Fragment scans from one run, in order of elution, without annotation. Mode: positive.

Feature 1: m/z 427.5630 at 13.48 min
263.1782:119
284.0693:156
285.1190:268
301.1658:205
303.2079:114
309.2074:202
325.2379:230
381.3558:257
391.2886:131
397.1767:138
407.2091:239
408.1772:119
409.2679:1000
410.2435:351

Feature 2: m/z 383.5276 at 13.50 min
226.9232:159
281.0635:131
336.0808:152
339.0754:120
340.1143:171
341.1206:1000
342.1214:136
359.7954:123
360.2131:92
361.3411:105
361.8111:110
363.2071:162
365.2024:434
366.3066:102

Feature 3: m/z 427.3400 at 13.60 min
213.0186:142
215.1190:184
267.1637:212
283.2369:128
285.2020:204
309.2746:393
367.2444:186
379.2301:206
391.0854:137
391.3631:189
407.2671:728
408.3232:736
409.2543:1000
410.3786:154

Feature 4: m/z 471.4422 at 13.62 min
172.1005:1000
285.9762:262
301.1671:240
315.1870:171
319.1688:254
358.0268:140
413.1307:128
413.3312:138
427.2819:134
438.6781:131
451.3473:175
453.3388:180
454.2281:151
469.1342:151

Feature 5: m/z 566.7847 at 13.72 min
254.1278:33
341.3116:812
342.2850:192
359.3110:44
385.6943:81
386.2495:41
387.2336:1000
387.7458:296
388.2078:405
388.7277:164
415.1516:144
507.1701:102
508.3037:31
509.2199:40

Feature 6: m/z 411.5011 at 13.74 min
161.0689:114
171.0872:119
172.1248:145
172.9376:134
191.0784:193
269.1692:456
281.1639:108
287.1276:113
341.1828:116
353.2359:1000
354.2839:191
392.2613:217
393.2400:291
394.2191:214

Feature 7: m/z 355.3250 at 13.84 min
173.1080:196
187.0953:377
213.1167:281
227.1681:363
229.1190:287
231.0429:257
255.1607:385
256.2206:198
257.1745:201
269.2057:477
295.2013:261
309.2266:1000
319.1958:211
337.1825:578

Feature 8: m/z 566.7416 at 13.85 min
284.2354:303
311.2247:224
327.1276:218
341.3177:350
387.2029:244
405.2355:139
493.3068:193
537.4116:1000
538.2954:468
547.4197:253
548.5320:528
549.3004:339
550.4968:266
551.2953:462

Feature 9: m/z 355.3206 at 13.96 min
183.0399:237
187.0786:346
203.1844:299
213.1573:355
215.1138:458
225.1730:260
231.1587:410
255.1467:902
256.1783:391
267.2191:235
295.0778:275
309.1891:971
335.1828:317
337.2538:1000

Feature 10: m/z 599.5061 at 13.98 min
371.1657:357
405.1520:203
433.2392:421
471.4387:240
493.2851:205
511.2645:483
537.4446:337
541.3834:197
555.2615:1000
580.3099:209
581.2419:382
582.5341:266
595.2682:354
597.4918:676

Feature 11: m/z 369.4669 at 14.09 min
187.1902:305
215.1863:236
227.1474:383
229.1584:283
245.1586:402
255.1578:272
269.2378:517
270.2126:461
271.2026:246
273.1709:208
309.1989:298
323.2745:1000
324.2640:212
351.2244:792

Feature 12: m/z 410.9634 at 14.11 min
133.1433:85
189.1122:148
257.1670:92
269.1891:96
283.1685:237
284.1402:126
285.1592:1000
286.1536:213
321.1633:86
339.1879:318
340.1675:87
353.2550:109
391.3095:143
392.3030:83

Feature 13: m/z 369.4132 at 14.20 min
185.0917:251
187.1599:388
227.1699:398
229.1339:405
245.1375:402
255.1921:374
269.1876:841
270.1737:606
273.1560:280
309.2336:430
323.2467:1000
324.2117:329
351.2395:619
352.2272:282

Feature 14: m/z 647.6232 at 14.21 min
234.9822:107
273.1088:56
291.0714:201
329.0905:182
347.1442:136
348.2109:66
385.2491:366
386.2965:121
441.2188:1000
442.2954:244
535.3344:86
591.3188:537
592.3340:239
629.5123:63

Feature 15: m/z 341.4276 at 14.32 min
107.0801:337
135.0830:392
149.1508:575
163.1031:623
177.1028:411
189.1911:536
191.1425:695
203.1560:666
217.1907:795
231.2020:1000
245.1920:424
259.2073:307
271.2031:507
285.1859:650

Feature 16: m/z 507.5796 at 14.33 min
195.0874:435
251.1025:687
313.2700:291
355.1270:236
381.1540:791
425.1605:862
427.1566:468
484.3457:266
484.8592:325
485.5090:327
486.2933:246
489.2276:1000
490.2693:228
491.3867:275

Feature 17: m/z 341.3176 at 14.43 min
163.1489:101
175.1102:77
177.1700:80
189.1656:95
191.1607:89
203.2291:126
217.1988:138
231.1513:108
245.2202:80
257.1688:88
271.2181:84
304.3120:667
322.2709:1000
323.2443:101

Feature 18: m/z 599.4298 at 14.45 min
361.1196:271
371.1969:256
439.2907:210
449.2298:365
511.2427:497
537.4736:207
555.1870:1000
556.1979:337
561.2839:219
579.4060:228
580.2479:396
581.3151:508
582.3625:303
583.3435:209

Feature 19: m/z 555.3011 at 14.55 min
280.0665:175
298.2785:272
300.2360:154
310.2310:163
327.1929:159
407.9685:109
423.3075:129
449.2169:151
467.1966:187
511.2557:334
512.2213:155
536.5110:1000
537.4689:390
538.4431:305

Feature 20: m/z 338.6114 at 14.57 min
121.1254:99
123.1580:80
135.1279:103
149.1119:188
163.1472:161
177.1907:81
191.2024:163
226.1746:74
240.2344:82
254.2343:75
303.2941:1000
304.2505:135
321.2919:933
322.2759:103

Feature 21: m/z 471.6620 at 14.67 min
172.1291:1000
173.0878:80
174.0944:38
207.9325:41
285.9609:169
286.7654:54
288.0371:109
318.2043:34
319.1784:39
339.1608:35
398.2163:32
437.1477:32
453.3942:39
469.3415:46

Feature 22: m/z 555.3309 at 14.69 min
264.2437:73
282.3145:63
298.3227:616
299.3088:147
301.1665:81
310.2870:276
327.1960:100
511.2244:99
535.4198:58
536.4688:1000
537.2305:115
537.5017:226
538.4406:158
553.3088:67

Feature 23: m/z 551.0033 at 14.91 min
280.2894:302
298.3174:1000
299.3676:162
326.2779:323
343.1413:108
393.1256:82
425.1851:195
465.1994:320
467.1537:170
503.2978:90
506.4905:108
533.1743:585
534.2986:312
535.3829:719

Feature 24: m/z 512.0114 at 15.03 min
257.1813:384
283.1143:749
303.1395:381
327.1547:697
405.1291:470
423.2003:628
433.2721:487
466.3575:373
467.1325:937
468.5268:417
492.9286:349
493.2838:642
494.2499:506
495.3653:1000

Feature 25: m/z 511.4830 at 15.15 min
177.1303:135
259.0284:135
283.1438:608
327.0941:130
343.1047:300
353.2430:191
397.1781:148
441.6521:132
450.2381:158
465.3138:119
467.1632:1000
469.2330:121
493.0906:128
495.3126:493

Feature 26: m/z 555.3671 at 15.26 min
280.2197:72
281.2916:71
282.3204:60
298.2838:146
299.2904:136
310.2386:164
311.2639:60
327.1875:72
371.2152:64
493.2612:63
511.1926:66
536.4637:1000
536.5766:122
537.4965:342

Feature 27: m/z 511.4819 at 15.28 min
256.1960:40
282.1261:36
283.1994:205
303.0477:36
311.2066:43
327.1198:106
429.8673:45
465.2892:131
467.2031:165
491.5382:1000
492.4781:214
493.3303:64
495.1530:61
495.3458:50

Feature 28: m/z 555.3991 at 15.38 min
264.1944:94
280.2143:99
299.1456:60
310.2919:224
327.1914:174
328.2160:114
371.2554:92
397.3266:72
408.1385:125
467.2299:73
511.1848:134
536.5076:1000
537.5535:477
539.3147:107

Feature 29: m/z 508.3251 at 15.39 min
226.2540:45
280.2673:24
282.2950:135
283.2789:37
381.1865:32
478.5479:29
488.5674:209
489.5171:78
490.5107:1000
491.5298:378
492.5017:39

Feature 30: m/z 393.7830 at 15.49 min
199.1008:97
211.1470:65
251.1592:78
253.1806:51
267.1460:231
268.1666:1000
269.1895:347
270.1420:65
283.1814:50
291.1944:55
309.2251:62
323.2112:56
335.2449:161
375.2304:44

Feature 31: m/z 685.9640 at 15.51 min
405.1016:546
405.3348:199
429.1838:191
515.3889:683
537.2597:228
555.1473:269
599.1678:1000
600.2191:503
601.1472:189
640.2404:220
666.4319:333
667.4202:290
670.3654:293
683.3583:830

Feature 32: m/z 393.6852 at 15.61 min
199.0815:77
211.0800:53
213.0879:31
225.0971:57
251.1555:49
267.1598:161
268.1284:1000
269.1511:314
270.1432:53
309.1679:49
323.1816:28
335.2238:88
336.2291:37
375.2702:40

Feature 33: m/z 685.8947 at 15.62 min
204.9904:784
313.1783:301
387.2092:279
409.2714:237
419.1781:388
429.0228:171
513.2736:640
515.2718:440
571.5844:650
599.1253:542
599.4401:1000
600.2507:186
643.2007:797
668.3965:275

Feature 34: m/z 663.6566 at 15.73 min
489.3283:47
495.2606:360
496.2641:203
497.3191:34
533.2004:38
543.3644:24
551.2731:864
552.2615:328
553.3998:23
607.3241:1000
608.2936:288
609.3313:23

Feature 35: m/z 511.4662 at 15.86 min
254.1282:328
255.0426:260
256.2353:258
259.0728:288
282.1663:362
283.1133:1000
327.0854:362
449.2216:501
465.2855:885
467.1529:935
492.4798:260
493.0676:347
494.2830:280
495.3817:521

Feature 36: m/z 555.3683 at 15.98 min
298.2529:176
301.1958:141
310.3183:168
313.1454:466
314.1558:99
327.2877:256
407.9040:110
423.1900:96
449.2371:111
465.2097:113
493.1744:146
511.2239:239
536.4988:1000
537.4882:703

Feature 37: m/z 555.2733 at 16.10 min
298.2369:289
300.2037:136
310.2266:200
313.1244:701
327.2535:150
371.1763:126
379.2330:106
407.9723:294
423.1372:89
511.2070:455
536.4902:1000
537.4420:240
538.5158:98
539.3682:188

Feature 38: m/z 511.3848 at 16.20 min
258.0752:338
259.0416:254
283.1270:967
283.3398:260
284.0585:285
303.1093:432
327.1524:587
371.2168:323
465.3597:623
467.1828:1000
492.5941:290
493.2081:599
494.3871:235
495.2624:382

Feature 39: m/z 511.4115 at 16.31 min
177.0377:367
283.1642:905
284.1587:452
303.1044:267
327.1855:780
343.1269:344
344.1867:265
423.1651:358
466.2111:279
467.1845:1000
493.2325:229
494.7047:244
495.2700:730
509.1957:321

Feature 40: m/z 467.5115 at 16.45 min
161.1552:419
239.0985:698
259.0491:782
283.1400:1000
335.1285:340
337.0483:374
337.2252:358
339.1034:593
355.1076:474
421.3040:848
422.2437:393
423.1717:682
449.3831:678
451.2572:723

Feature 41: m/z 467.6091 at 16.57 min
239.0573:833
241.0446:452
259.0714:987
283.0781:536
311.1237:366
337.1917:473
341.2222:355
355.1423:457
421.3604:1000
423.2334:559
424.2498:385
439.7408:369
449.3244:435
451.3540:954

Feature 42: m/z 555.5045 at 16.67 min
298.3083:239
327.1537:298
328.1602:272
371.2292:244
389.1784:140
408.0116:447
409.0435:143
465.2088:280
511.1738:724
517.4286:147
518.3342:153
536.4396:1000
537.2151:234
537.4979:389

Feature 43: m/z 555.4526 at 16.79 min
310.2253:641
327.1122:501
371.1591:281
408.0641:357
423.1659:259
467.2856:491
494.2512:216
509.3261:252
511.1764:1000
512.2846:342
536.4412:910
537.4255:873
538.4582:382
539.2902:497

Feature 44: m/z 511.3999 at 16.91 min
283.1931:931
327.1439:470
344.8969:221
405.2625:223
449.2704:183
465.2443:354
466.2408:209
467.2136:1000
468.2302:321
492.2814:528
493.2586:350
495.1454:213
495.3602:228
509.2440:208

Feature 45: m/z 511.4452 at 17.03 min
254.2408:435
259.0606:268
283.1387:1000
303.0810:582
317.1196:370
327.1062:457
427.2607:322
467.1875:885
492.4034:603
493.2731:244
493.5756:314
495.3535:320
496.3868:362
503.2095:323

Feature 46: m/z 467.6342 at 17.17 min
159.1373:229
239.1017:1000
259.0403:453
271.1251:344
283.1103:606
355.0329:353
409.4003:278
420.8082:239
421.2015:710
422.2520:330
423.1811:807
449.3255:522
451.1776:596
451.3905:225

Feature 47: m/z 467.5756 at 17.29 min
239.1626:839
259.0710:284
283.1079:1000
311.1043:309
339.0977:355
339.3182:290
379.1682:287
391.1411:287
398.2018:326
409.3777:385
421.3024:762
423.1453:397
449.2681:277
451.3402:675

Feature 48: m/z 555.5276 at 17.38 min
235.0771:227
282.1636:235
300.1432:219
353.2729:206
371.1891:252
386.1469:203
408.0526:245
423.1196:237
449.1942:434
493.2787:222
509.3374:227
511.2500:1000
536.5131:980
538.4409:314

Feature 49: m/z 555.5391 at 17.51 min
190.1154:221
264.2645:336
298.2742:232
301.1377:290
371.1495:347
407.9886:1000
423.1739:311
493.2555:251
508.3714:232
511.2092:822
512.2588:643
536.4504:634
537.4277:519
539.3298:277

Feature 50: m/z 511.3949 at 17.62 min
283.1895:1000
303.0745:338
311.1926:272
327.1103:776
343.2251:351
423.2054:381
426.9948:217
465.3369:355
467.1822:979
468.3405:294
491.5027:308
493.3535:724
494.3916:323
495.2747:562

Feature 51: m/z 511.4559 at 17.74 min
283.1070:1000
303.1877:225
327.1540:775
338.2717:224
361.1364:282
368.9912:240
379.2545:267
423.1793:626
430.7103:254
445.0533:249
467.2350:922
468.1729:510
493.4857:263
495.2763:720

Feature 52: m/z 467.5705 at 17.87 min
185.0394:254
240.0696:317
295.0948:302
299.1390:335
335.1386:288
338.1624:436
339.1414:1000
343.2204:296
406.1684:429
423.1536:246
426.3500:329
445.2819:336
463.9735:359
464.9233:259

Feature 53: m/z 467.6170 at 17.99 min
299.1832:766
335.1094:829
337.1178:1000
339.1190:708
413.2841:593
419.2098:628
423.2993:957
433.1737:918
445.3491:812
445.7438:693
463.0635:581
463.7447:571
464.2471:618
464.7962:619

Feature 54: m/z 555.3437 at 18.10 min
299.2249:153
310.1583:177
371.2014:161
486.1784:150
511.3253:559
512.1500:195
513.8630:151
528.1714:188
531.1037:265
536.4846:1000
536.6418:194
537.1289:290
537.4530:509
538.1205:154

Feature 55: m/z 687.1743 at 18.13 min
354.9822:251
356.0302:165
429.0679:979
430.0718:1000
431.0391:759
432.0416:175
589.3776:178
640.3220:182
643.3563:255
667.5600:173
667.8051:230
668.2904:333
668.6523:941
669.6915:342

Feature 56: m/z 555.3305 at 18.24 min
220.9725:206
298.2441:312
300.1234:175
310.2737:175
522.3673:183
523.5540:185
536.1483:400
536.5248:1000
536.9590:189
537.2749:463
537.4304:197
538.1344:217
539.2864:253
548.4668:177

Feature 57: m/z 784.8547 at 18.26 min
520.3943:519
601.3383:1000
636.8033:461
692.2878:498
693.4298:440
720.5507:593
733.5309:470
736.7177:544
742.7224:580
749.2192:542
763.7721:503
766.3360:504
773.5571:563
782.6081:783

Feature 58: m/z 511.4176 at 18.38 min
327.1716:266
447.1213:250
467.2018:1000
468.0308:297
468.2289:538
469.9515:325
484.7016:292
485.5571:273
486.8060:313
490.2628:305
490.9247:253
492.0919:454
493.2081:282
508.2644:312

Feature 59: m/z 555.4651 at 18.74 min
405.2716:546
423.1975:474
424.1297:708
455.1797:1000
467.0265:459
492.0370:534
492.5139:894
499.3070:423
510.1315:767
511.2381:831
512.4985:410
524.7726:440
532.7953:700
536.5100:535

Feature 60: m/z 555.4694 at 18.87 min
377.1783:359
379.2073:285
455.1901:347
477.2103:337
479.7780:311
490.8073:313
502.1563:266
510.8395:366
511.2370:1000
525.3943:320
525.8046:289
527.7437:289
531.3269:597
531.4833:278

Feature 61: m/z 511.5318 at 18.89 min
466.7677:255
467.2473:1000
468.1632:342
483.8630:302
485.2265:317
487.8970:305
491.2081:327
491.6800:285
492.1606:427
493.1482:493
494.7493:432
504.5923:414
509.1127:355
509.5495:394

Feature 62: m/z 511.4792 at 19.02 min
435.2017:263
446.9719:309
463.8944:303
464.8530:278
466.3825:282
467.2464:1000
484.8143:703
487.3217:423
488.0807:421
491.8895:516
492.2282:351
492.7130:527
493.3102:485
505.8955:337

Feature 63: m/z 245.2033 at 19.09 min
120.0464:775
172.0805:111
172.9764:241
185.1977:111
186.1301:320
197.1224:118
199.0466:290
201.0229:243
209.0281:218
215.1079:1000
217.0521:719
225.0389:257
225.9111:148
227.0594:152

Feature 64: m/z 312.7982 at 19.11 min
109.1233:867
117.0842:341
149.1469:367
197.0550:354
219.1684:425
221.1340:434
238.8675:826
239.1737:454
243.2092:457
257.1511:1000
261.2164:708
283.8272:555
295.1844:455
305.3029:399

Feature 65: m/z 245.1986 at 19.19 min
120.0509:1000
157.0484:137
171.1201:142
173.0266:140
186.1179:145
199.1027:426
201.0201:294
209.1678:384
215.0706:689
217.0434:462
223.9919:190
226.8984:155
227.1541:380
228.9282:136

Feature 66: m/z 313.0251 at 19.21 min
123.1226:1000
125.1025:458
133.0928:527
135.0826:274
219.1947:327
222.0800:383
237.2267:368
257.1594:706
257.3188:463
266.0219:270
270.0847:302
286.9918:311
294.1722:299
296.6815:278

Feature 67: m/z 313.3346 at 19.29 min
109.1172:512
123.1273:630
124.1469:226
151.1207:284
237.2743:277
239.1445:300
257.3182:335
258.1346:367
259.9908:276
272.7578:234
290.8032:281
294.1966:224
295.1333:1000
304.1985:471

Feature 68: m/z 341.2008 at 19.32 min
123.0833:460
135.1782:420
156.1155:522
201.1944:497
229.2311:1000
231.1743:376
265.1219:325
271.1581:437
283.1880:324
294.8554:501
295.7731:357
296.7586:404
323.1815:981
328.2093:492

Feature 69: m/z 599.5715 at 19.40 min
368.0205:314
373.8352:317
450.2098:319
452.1157:394
467.1621:596
468.7718:303
511.2343:338
538.7080:406
552.7406:342
553.7419:307
555.2556:1000
556.2094:289
557.1469:404
586.5220:470

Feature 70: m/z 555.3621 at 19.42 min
428.8038:687
429.3477:458
436.2451:1000
444.0099:309
447.7093:409
471.5321:547
471.8992:894
473.0220:715
480.5846:318
493.3025:369
517.9913:273
539.0862:482
542.5851:932
542.9305:987

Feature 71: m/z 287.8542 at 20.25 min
165.9908:349
189.1780:498
209.0844:138
241.1466:329
264.8040:100
265.7405:445
268.7763:474
270.0240:900
274.0219:447
278.7720:782
280.8453:1000
283.1150:199
284.3344:102
286.2090:767

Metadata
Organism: Fungi
Mass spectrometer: amaZon X
Preparation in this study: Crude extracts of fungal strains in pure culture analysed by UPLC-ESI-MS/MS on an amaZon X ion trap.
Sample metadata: setting: root endosphere isolate; material: crude extract of pure fungal culture; method: UPLC-ESI-MS/MS, amaZon X
Data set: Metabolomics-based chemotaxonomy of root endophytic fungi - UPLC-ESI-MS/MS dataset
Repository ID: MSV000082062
